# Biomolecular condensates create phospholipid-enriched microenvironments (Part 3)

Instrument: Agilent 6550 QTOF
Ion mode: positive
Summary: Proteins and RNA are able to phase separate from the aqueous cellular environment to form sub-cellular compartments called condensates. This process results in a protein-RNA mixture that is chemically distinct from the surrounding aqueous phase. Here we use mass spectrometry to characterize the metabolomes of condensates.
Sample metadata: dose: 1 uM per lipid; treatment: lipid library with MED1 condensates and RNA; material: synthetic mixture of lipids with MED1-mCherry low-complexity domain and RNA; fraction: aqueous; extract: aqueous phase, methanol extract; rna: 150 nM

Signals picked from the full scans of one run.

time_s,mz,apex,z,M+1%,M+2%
633,399.071,4.6e4,-,-,-
634,59.060,2.6e5,-,-,-
634,365.167,2.5e5,-,-,-
634,367.094,8.0e4,-,-,-
634,383.254,7.2e4,-,-,-
634,329.096,6.8e4,-,-,-
635,315.081,9.2e5,1,11,2
635,351.228,2.0e5,-,-,-
637,202.181,2.0e5,1,13,-
639,623.137,8.0e5,1,22,6
639,351.152,7.4e5,-,-,-
639,331.046,6.6e5,1,11,-
639,661.083,7.2e4,-,-,-
640,915.227,2.5e5,1,33,11
640,953.173,1.1e5,1,35,-
650,247.093,6.9e4,-,-,-
651,293.102,2.4e7,-,-,-
653,160.061,3.5e5,-,-,-
654,294.102,4.6e6,1,16,2
654,132.066,1.2e5,-,-,-
660,235.093,3.5e6,1,8,-
666,187.072,1.2e6,1,8,-
669,249.109,1.8e5,1,11,-
670,118.086,2.7e5,-,-,-
674,351.152,3.7e5,-,-,-
675,177.087,1.6e5,-,-,-
685,352.155,5.8e4,-,-,-
706,370.163,2.6e5,1,16,-
706,191.103,1.3e5,1,8,-
721,148.097,8.3e4,-,-,-
722,59.060,2.9e5,-,-,-
722,365.167,2.7e5,-,-,-
722,368.255,7.5e4,-,-,-
723,177.088,1.0e6,1,7,1
723,189.087,1.4e5,1,9,-
729,351.228,2.5e5,1,21,-
731,369.240,1.7e5,-,-,-
732,383.254,1.3e5,1,24,-
733,205.119,8.0e4,-,-,-
739,335.233,4.9e4,-,-,-
745,184.134,5.9e4,-,-,-
746,283.210,6.4e4,1,18,-
755,129.066,5.3e5,1,6,-
786,224.128,3.0e5,-,-,-
798,194.118,7.3e4,-,-,-
837,399.072,1.7e6,1,19,18
837,398.075,4.0e5,-,-,-
839,370.044,9.8e4,1,22,20
852,141.114,2.6e6,1,7,-
852,451.292,2.1e5,1,24,9
852,433.281,1.4e5,1,27,-
852,465.307,1.1e5,1,29,-
852,531.200,1.0e5,1,18,-
853,85.075,5.5e4,-,-,-
854,417.286,7.5e4,-,-,-
872,322.133,1.5e5,-,-,-
886,321.130,1.2e6,-,-,-
886,292.114,1.2e5,-,-,-
888,258.110,7.0e4,-,-,-
909,385.091,6.5e4,-,-,-
910,293.173,7.7e5,-,-,-
941,174.076,7.4e4,-,-,-
949,307.115,1.5e7,1,13,2
949,237.112,1.8e5,-,-,-
949,294.178,1.2e5,-,-,-
952,118.123,9.1e4,-,-,-
993,351.151,1.0e5,-,-,-
997,315.081,3.6e6,1,10,2
1004,329.097,5.6e6,1,11,2
1004,365.167,1.7e5,1,17,-
1010,314.096,1.0e5,-,-,-
1015,343.112,5.7e5,-,-,-
1019,344.115,8.1e4,1,20,-
1025,370.242,7.2e4,-,-,-
1027,367.094,8.0e4,-,-,-
1050,346.010,1.5e5,-,-,-
1051,367.992,7.2e4,-,-,-
1069,104.992,2.8e5,-,-,-
1070,64.015,9.1e4,-,-,-
1070,147.113,5.6e4,-,-,-
1071,337.062,1.8e5,-,-,-
1073,186.996,1.9e5,-,-,-
1073,268.999,1.1e5,-,-,-
1080,359.044,8.9e4,-,-,-
1083,351.078,7.3e4,-,-,-
1092,299.162,7.3e4,-,-,-
1093,247.131,1.1e5,1,16,-
1096,347.183,2.7e5,1,20,-
1106,333.168,2.8e5,1,19,-
1129,343.112,6.9e5,-,-,-
1133,344.115,9.9e4,-,-,-
1143,331.101,1.3e5,-,-,-
1143,314.096,1.2e5,-,-,-
1146,329.097,6.8e6,1,11,-
1169,315.081,4.1e6,-,-,-
1175,316.083,4.1e5,1,20,-
1230,293.098,3.1e6,1,11,-
1239,295.103,6.2e4,-,-,-
1245,160.060,5.5e4,-,-,-
1270,351.228,3.5e5,-,-,-
1270,351.151,3.1e5,-,-,-
1278,352.154,5.0e4,-,-,-
1285,365.167,5.7e5,-,-,-
1288,366.170,9.2e4,1,20,-
1337,321.129,1.3e6,-,-,-
1367,369.239,8.6e5,-,-,-
1379,283.201,1.6e5,-,-,-
1383,219.137,5.8e4,-,-,-
1384,59.059,9.3e5,1,3,-
1384,370.241,1.9e5,-,-,-
1384,335.232,1.9e5,-,-,-
1387,311.185,3.3e5,-,-,-
1387,170.128,1.1e5,-,-,-
1389,313.982,1.1e5,-,-,-
1399,326.204,7.3e4,-,-,-
1401,225.148,4.2e5,-,-,-
1401,292.113,1.2e5,-,-,-
1419,307.114,1.3e7,1,12,2
1419,310.201,1.2e5,-,-,-
1423,174.075,6.0e4,-,-,-
1424,221.117,3.2e5,-,-,-
1424,294.206,2.4e5,-,-,-
1424,322.132,1.7e5,-,-,-
1430,226.151,6.6e4,-,-,-
1432,223.205,1.2e5,-,-,-
1432,235.168,1.2e5,1,18,-
1432,222.119,4.9e4,-,-,-
1433,251.236,1.5e5,-,-,-
1433,295.204,5.5e4,-,-,-
1436,277.180,2.5e5,-,-,-
1436,235.091,1.0e5,-,-,-
1436,237.220,8.9e4,-,-,-
1436,309.205,8.3e4,-,-,-
1437,161.094,1.2e5,-,-,-
1437,203.105,9.3e4,-,-,-
1439,325.201,3.3e5,-,-,-
1445,219.134,5.5e4,-,-,-
1452,160.059,4.6e4,-,-,-
1453,313.982,6.3e4,-,-,-
1454,235.091,1.0e5,-,-,-
1456,170.127,1.0e5,-,-,-
1475,118.084,7.1e4,-,-,-
1482,365.166,3.2e5,-,-,-
1483,351.151,7.1e4,1,17,-
1493,219.136,5.8e4,-,-,-
1494,222.119,5.9e4,-,-,-
1500,237.111,1.8e5,-,-,-
1502,209.188,5.3e4,-,-,-
1503,315.079,8.0e5,1,11,2
1505,219.133,6.1e4,-,-,-
1506,222.116,5.9e4,-,-,-
1508,237.108,1.9e5,-,-,-
1508,209.186,5.1e4,-,-,-
1509,329.095,2.3e6,-,-,-
1513,226.152,7.9e4,-,-,-
1514,330.097,2.6e5,-,-,-
1514,223.204,1.8e5,-,-,-
1515,343.110,2.2e5,-,-,-
1515,299.160,5.4e4,-,-,-
1517,161.096,1.6e5,-,-,-
1517,247.129,4.8e4,1,16,-
1519,369.238,6.9e5,-,-,-
1533,283.201,3.2e5,-,-,-
1536,284.204,5.6e4,-,-,-
1538,59.058,1.3e6,1,2,-
1538,351.227,6.5e5,1,22,-
1539,383.254,6.4e5,1,22,-
1539,335.232,4.2e5,1,20,3
1539,118.085,1.2e5,-,-,-
1539,343.222,4.8e4,1,23,-
1540,170.128,1.2e6,1,9,1
1540,265.176,2.1e5,1,14,-
1540,156.112,8.0e4,1,12,-
1540,111.090,6.7e4,1,8,-
1540,349.141,4.6e4,1,20,-
1541,155.128,3.8e5,-,-,-
1541,102.126,1.9e5,-,-,-
1541,331.053,1.7e5,1,12,8
1541,104.106,9.2e4,-,-,-
1541,315.136,7.1e4,1,17,-
1541,115.122,6.8e4,-,-,-
1541,359.084,5.7e4,1,12,8
1541,363.157,5.4e4,1,20,-
1541,130.158,4.7e4,-,-,-
1541,88.111,4.6e4,-,-,-
1541,331.129,4.6e4,1,16,-
1542,370.256,2.5e5,-,-,-
1542,322.237,2.3e5,1,22,-
1542,338.232,2.2e5,1,21,-
1542,46.063,1.9e5,-,-,-
1542,270.206,1.5e5,1,19,-
1542,86.095,5.1e4,-,-,-
1542,330.227,4.7e4,-,-,-
1543,345.069,3.0e5,1,13,8
1543,365.166,2.2e5,1,15,-
1543,157.169,1.5e5,1,11,-
1543,356.244,9.7e4,1,25,-
1546,346.010,5.1e4,1,18,-
1547,237.222,2.5e5,-,-,-
1550,203.107,2.5e5,-,-,-
1550,278.184,1.1e5,-,-,-
1551,329.097,1.1e6,1,12,3
1551,251.238,3.9e5,-,-,-
1551,161.097,2.7e5,-,-,-
1551,343.112,1.5e5,1,15,-
1551,209.191,1.4e5,1,17,-
1551,279.160,8.0e4,-,-,-
1551,169.087,7.8e4,-,-,-
1551,238.144,6.5e4,-,-,-
1551,291.196,5.9e4,1,22,-
1553,325.202,9.5e5,1,22,-
1553,221.118,8.3e5,1,15,-
1553,277.181,5.8e5,-,-,-
1553,294.180,2.6e5,-,-,-
1553,294.103,1.8e5,-,-,-
1553,312.191,1.7e5,-,-,-
1553,295.204,1.3e5,-,-,-
1553,197.154,7.7e4,-,-,-
1553,239.164,6.8e4,-,-,-
1553,224.209,6.7e4,-,-,-
1553,265.181,6.3e4,1,18,-
1553,165.091,6.0e4,-,-,-
1553,269.140,5.0e4,-,-,-
1553,263.238,4.8e4,-,-,-
1553,255.124,4.7e4,-,-,-
1554,253.144,7.0e4,-,-,-
1554,249.109,6.7e4,-,-,-
1557,351.223,1.8e5,-,-,-
1557,149.018,8.4e4,-,-,-
1557,331.049,5.7e4,-,-,-
1557,263.231,4.6e4,-,-,-
1558,343.106,1.5e5,1,14,-
1558,302.191,1.1e5,-,-,-
1558,269.134,4.8e4,-,-,-
1560,329.098,1.1e6,-,-,-
1560,221.119,8.4e5,1,15,-
1560,251.239,4.1e5,1,18,3
1560,223.207,4.0e5,-,-,-
1560,161.097,2.7e5,-,-,-
1560,310.204,2.6e5,-,-,-
1560,237.223,2.5e5,-,-,-
1560,295.203,1.3e5,-,-,-
1560,291.197,6.3e4,-,-,-
1561,223.201,3.8e5,-,-,-
1561,237.216,2.4e5,-,-,-
1561,118.081,6.6e4,-,-,-
1561,291.190,6.0e4,-,-,-
1561,346.005,5.2e4,-,-,-
1561,255.118,5.0e4,-,-,-
1562,325.203,9.6e5,-,-,-
1562,277.182,5.8e5,1,20,-
1562,294.208,5.7e5,-,-,-
1562,235.171,4.3e5,1,17,-
1562,309.207,2.1e5,-,-,-
1562,343.112,1.5e5,-,-,-
1562,253.145,7.5e4,-,-,-
1562,265.181,6.5e4,1,21,-
1562,165.092,5.8e4,-,-,-
1562,263.237,5.0e4,-,-,-
1563,238.145,6.6e4,-,-,-
1564,293.170,1.3e6,-,-,-
1564,310.198,2.5e5,-,-,-
1564,326.199,2.1e5,-,-,-
1564,219.133,1.4e5,1,18,-
1564,310.230,1.1e5,-,-,-
1564,278.178,1.1e5,-,-,-
1564,238.111,7.5e4,-,-,-
1564,252.235,7.3e4,-,-,-
1564,253.138,7.1e4,-,-,-
1564,292.109,6.3e4,-,-,-
1564,238.138,6.0e4,-,-,-
1564,238.220,4.7e4,-,-,-
1565,330.100,1.3e5,-,-,-
1567,294.180,2.8e5,-,-,-
1568,302.198,1.1e5,-,-,-
1573,279.186,4.7e4,-,-,-
1575,294.201,5.7e5,-,-,-
1575,238.110,8.0e4,-,-,-
1575,291.190,5.9e4,-,-,-
1578,311.181,9.5e5,-,-,-
1578,308.112,8.7e5,1,18,2
1578,277.175,5.7e5,-,-,-
1578,161.090,2.6e5,-,-,-
1578,209.184,1.4e5,-,-,-
1578,165.085,5.5e4,-,-,-
1578,346.004,4.8e4,-,-,-
1579,209.118,1.2e5,-,-,-
1579,238.226,4.7e4,-,-,-
1580,321.124,1.2e6,1,13,-
1580,226.146,1.8e5,-,-,-
1580,197.148,8.0e4,1,14,-
1580,239.157,7.1e4,1,21,-
1580,236.167,6.8e4,-,-,-
1581,169.087,8.3e4,-,-,-
1582,315.075,2.6e5,-,-,-
1582,219.132,1.5e5,-,-,-
1582,253.138,7.0e4,-,-,-
1582,209.147,5.2e4,-,-,-
1583,209.191,1.3e5,-,-,-
1583,149.024,9.0e4,-,-,-
1583,118.087,6.5e4,-,-,-
1585,311.188,9.4e5,-,-,-
1585,326.206,2.2e5,-,-,-
1585,310.237,1.2e5,-,-,-
1586,219.139,1.5e5,1,18,-
1592,225.151,1.3e6,1,14,-
1593,279.161,8.3e4,-,-,-
1593,257.177,6.2e4,-,-,-
1593,115.040,5.0e4,-,-,-
1593,237.114,5.2e5,-,-,-
1593,149.061,4.7e4,-,-,-
1594,292.115,6.9e4,-,-,-
1597,315.082,2.6e5,-,-,-
1602,312.191,1.8e5,-,-,-
1603,249.110,7.4e4,-,-,-
1603,165.056,5.2e4,-,-,-
1604,209.154,5.5e4,-,-,-
1606,269.140,5.5e4,-,-,-
1607,293.177,1.4e6,-,-,-
1607,239.164,7.3e4,-,-,-
1618,238.117,8.1e4,-,-,-
1620,309.120,1.7e5,-,-,-
1620,322.134,1.7e5,1,21,-
1621,293.170,1.4e6,-,-,-
1621,325.197,9.3e5,-,-,-
1621,329.091,9.1e5,-,-,-
1621,221.112,7.8e5,-,-,-
1621,294.201,5.5e5,-,-,-
1621,237.107,5.1e5,-,-,-
1621,235.164,4.1e5,-,-,-
1621,312.184,1.8e5,-,-,-
1621,322.127,1.7e5,-,-,-
1621,295.196,1.2e5,-,-,-
1621,209.112,1.1e5,-,-,-
1621,310.230,1.1e5,-,-,-
1621,59.055,1.1e5,-,-,-
1621,149.018,8.6e4,-,-,-
1621,197.148,7.9e4,-,-,-
1621,169.080,7.7e4,-,-,-
1621,249.103,6.9e4,-,-,-
1621,265.174,6.0e4,1,20,-
1621,263.231,4.7e4,-,-,-
1622,235.088,1.3e5,-,-,-
1622,224.203,6.3e4,-,-,-
1622,165.085,5.4e4,-,-,-
1622,160.055,4.6e4,-,-,-
1625,343.106,1.3e5,-,-,-
1625,238.138,5.7e4,-,-,-
1625,346.004,4.6e4,-,-,-
1632,237.215,2.4e5,-,-,-
1632,209.184,1.4e5,-,-,-
1632,310.229,1.1e5,-,-,-
1632,239.157,7.1e4,-,-,-
1632,351.222,4.9e4,-,-,-
1634,252.234,7.0e4,-,-,-
1634,115.033,5.3e4,-,-,-
1634,209.147,5.3e4,-,-,-
1634,263.230,4.8e4,-,-,-
1636,291.189,5.5e4,-,-,-
1637,237.107,5.0e5,1,16,-
1637,219.132,1.4e5,-,-,-
1637,295.196,1.3e5,-,-,-
1637,209.111,1.2e5,-,-,-
1637,238.137,5.8e4,-,-,-
1638,307.109,8.4e6,1,12,2
1638,293.169,1.4e6,-,-,-
1638,325.196,9.5e5,-,-,-
1638,311.181,9.2e5,1,19,-
1638,221.112,8.0e5,-,-,-
1638,294.200,5.6e5,-,-,-
1638,251.231,3.8e5,-,-,-
1638,310.197,2.3e5,-,-,-
1638,203.100,2.2e5,-,-,-
1638,309.200,2.0e5,-,-,-
1638,279.154,7.4e4,-,-,-
1638,249.102,6.9e4,-,-,-
1638,257.169,6.1e4,-,-,-
1638,269.133,5.6e4,-,-,-
1638,295.097,5.0e4,-,-,-
1640,169.080,7.6e4,-,-,-
1640,346.004,4.6e4,-,-,-
1641,161.090,2.5e5,-,-,-
1641,226.146,1.8e5,-,-,-
1641,322.127,1.7e5,-,-,-
1641,302.190,1.1e5,-,-,-
1641,149.017,9.1e4,-,-,-
1641,292.108,7.2e4,-,-,-
1644,277.174,5.4e5,1,20,-
1644,235.087,1.3e5,-,-,-
1644,330.093,1.1e5,-,-,-
1644,118.080,6.3e4,-,-,-
1645,293.093,2.4e6,1,11,-
1645,294.173,2.8e5,-,-,-
1645,197.147,8.7e4,-,-,-
1645,253.137,7.0e4,1,17,-
1645,165.085,5.2e4,-,-,-
1645,160.054,5.1e4,-,-,-
1645,279.186,4.5e4,-,-,-
